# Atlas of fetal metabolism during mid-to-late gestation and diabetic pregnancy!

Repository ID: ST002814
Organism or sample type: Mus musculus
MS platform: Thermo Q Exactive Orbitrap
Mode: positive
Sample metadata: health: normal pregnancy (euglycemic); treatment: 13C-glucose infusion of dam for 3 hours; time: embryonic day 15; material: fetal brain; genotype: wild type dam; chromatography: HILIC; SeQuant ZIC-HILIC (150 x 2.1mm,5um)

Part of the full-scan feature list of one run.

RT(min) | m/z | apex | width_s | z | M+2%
0.18 | 212.0633 | 4.8e4 | 27 | - | -
0.18 | 167.1541 | 1.8e4 | 34 | - | -
0.35 | 468.3881 | 3.8e3 | 17 | - | -
0.41 | 421.3206 | 3.9e3 | 20 | - | -
0.46 | 229.1990 | 4.8e3 | 62 | - | -
0.52 | 408.3671 | 5.3e3 | 24 | - | -
0.52 | 244.2264 | 4.6e3 | 17 | - | -
0.52 | 201.1847 | 4.2e3 | 48 | - | -
0.52 | 242.1746 | 4.1e3 | 37 | - | -
0.52 | 447.1591 | 4.0e3 | 48 | - | -
0.52 | 194.1286 | 3.9e3 | 17 | - | -
0.58 | 181.1220 | 4.6e3 | 51 | - | -
0.58 | 299.1596 | 4.4e3 | 58 | - | -
0.64 | 182.1650 | 5.2e3 | 54 | - | -
0.64 | 205.1180 | 4.1e3 | 51 | - | -
0.69 | 212.0741 | 1.2e4 | 38 | - | -
0.69 | 370.1849 | 4.4e3 | 55 | - | -
0.69 | 178.1152 | 4.3e3 | 41 | - | -
0.75 | 212.1210 | 8.4e3 | 34 | - | -
0.75 | 150.0760 | 5.0e3 | 48 | - | -
0.75 | 224.0910 | 4.7e3 | 37 | - | -
0.75 | 331.1725 | 4.6e3 | 58 | - | -
0.75 | 333.1679 | 4.5e3 | 41 | - | -
0.81 | 171.1200 | 7.1e3 | 27 | - | -
0.81 | 423.2477 | 5.5e3 | 48 | - | -
0.81 | 233.9819 | 5.2e3 | 48 | - | -
0.81 | 194.1537 | 4.9e3 | 44 | - | -
0.81 | 380.3359 | 4.9e3 | 31 | - | -
0.81 | 229.1261 | 4.5e3 | 51 | - | -
0.81 | 175.1075 | 4.2e3 | 48 | - | -
0.81 | 421.1983 | 4.0e3 | 21 | - | -
0.81 | 91.0546 | 3.9e3 | 17 | - | -
0.87 | 154.9900 | 2.2e4 | 37 | - | -
0.87 | 203.9554 | 4.6e3 | 38 | - | -
0.87 | 309.1800 | 4.5e3 | 34 | - | -
0.92 | 405.1984 | 1.2e4 | 71 | - | -
0.92 | 104.0428 | 8.1e3 | 58 | - | -
0.92 | 104.0592 | 7.1e3 | 48 | - | -
0.92 | 213.1848 | 6.0e3 | 31 | - | -
0.92 | 104.0672 | 5.1e3 | 48 | - | -
0.92 | 422.1830 | 4.9e3 | 48 | - | -
0.92 | 299.2574 | 4.2e3 | 27 | - | -
0.98 | 212.0600 | 6.1e4 | 81 | 1 | -
0.98 | 171.1055 | 5.8e3 | 44 | - | -
0.98 | 204.1594 | 4.8e3 | 48 | - | -
0.98 | 213.0158 | 4.7e3 | 44 | - | -
0.98 | 183.1378 | 4.7e3 | 54 | - | -
0.98 | 164.1279 | 4.7e3 | 37 | - | -
1.03 | 262.1237 | 4.8e3 | 48 | - | -
1.03 | 89.0714 | 4.7e3 | 37 | - | -
1.09 | 212.1740 | 5.2e4 | 13 | - | -
1.09 | 243.1374 | 9.4e3 | 51 | - | -
1.09 | 234.0371 | 5.1e3 | 37 | - | -
1.09 | 170.0809 | 4.9e3 | 41 | - | -
1.09 | 142.9479 | 4.8e3 | 51 | - | -
1.09 | 196.1175 | 4.7e3 | 13 | - | -
1.09 | 100.0396 | 4.6e3 | 20 | - | -
1.20 | 212.0749 | 1.1e4 | 17 | - | -
1.26 | 212.0534 | 1.8e4 | 48 | - | -
1.26 | 104.0995 | 7.4e3 | 20 | - | -
1.32 | 315.1576 | 1.7e5 | 44 | - | -
1.37 | 212.1776 | 7.8e4 | 17 | - | -
1.42 | 808.5113 | 2.1e5 | 12 | - | -
1.42 | 834.5275 | 2.1e5 | 24 | - | -
1.42 | 887.5604 | 1.7e5 | 15 | - | -
1.42 | 657.4013 | 1.3e5 | 12 | - | -
1.47 | 294.8607 | 2.1e5 | 17 | - | -
1.47 | 359.3148 | 1.7e5 | 58 | - | -
1.47 | 557.5031 | 1.5e5 | 17 | - | -
1.47 | 878.5681 | 1.5e5 | 15 | - | -
1.47 | 738.5050 | 1.3e5 | 20 | - | -
1.47 | 92.5084 | 1.3e5 | 12 | - | -
1.47 | 87.1742 | 1.2e5 | 12 | - | -
1.52 | 282.3476 | 2.2e5 | 17 | - | -
1.52 | 740.5808 | 2.1e5 | 20 | - | -
1.52 | 858.5986 | 2.1e5 | 23 | - | -
1.52 | 752.5210 | 2.1e5 | 20 | - | -
1.52 | 391.2837 | 2.0e5 | 20 | - | -
1.52 | 468.3889 | 2.0e5 | 17 | - | -
1.52 | 700.4901 | 2.0e5 | 17 | - | -
1.52 | 90.1773 | 1.9e5 | 23 | - | -
1.52 | 226.1798 | 1.8e5 | 38 | - | -
1.52 | 400.2435 | 1.8e5 | 90 | - | -
1.52 | 348.3101 | 1.8e5 | 48 | - | -
1.52 | 570.4559 | 1.7e5 | 17 | - | -
1.52 | 712.5547 | 1.6e5 | 20 | - | -
1.52 | 540.4459 | 1.6e5 | 14 | - | -
1.52 | 720.5512 | 1.5e5 | 20 | - | -
1.52 | 89.3940 | 1.5e5 | 17 | - | -
1.52 | 732.7735 | 1.4e5 | 29 | - | -
1.52 | 85.3957 | 1.4e5 | 17 | - | -
1.52 | 92.7325 | 1.3e5 | 14 | - | -
1.52 | 614.4831 | 1.3e5 | 14 | - | -
1.52 | 509.2781 | 1.2e5 | 21 | - | -
1.52 | 512.4148 | 1.1e5 | 23 | - | -
1.52 | 183.1366 | 1.1e5 | 26 | - | -
1.52 | 81.7284 | 8.3e4 | 14 | - | -
1.56 | 732.6069 | 2.1e5 | 29 | - | -
1.56 | 351.2427 | 2.1e5 | 20 | 3 | -
1.56 | 760.6547 | 2.0e5 | 29 | - | -
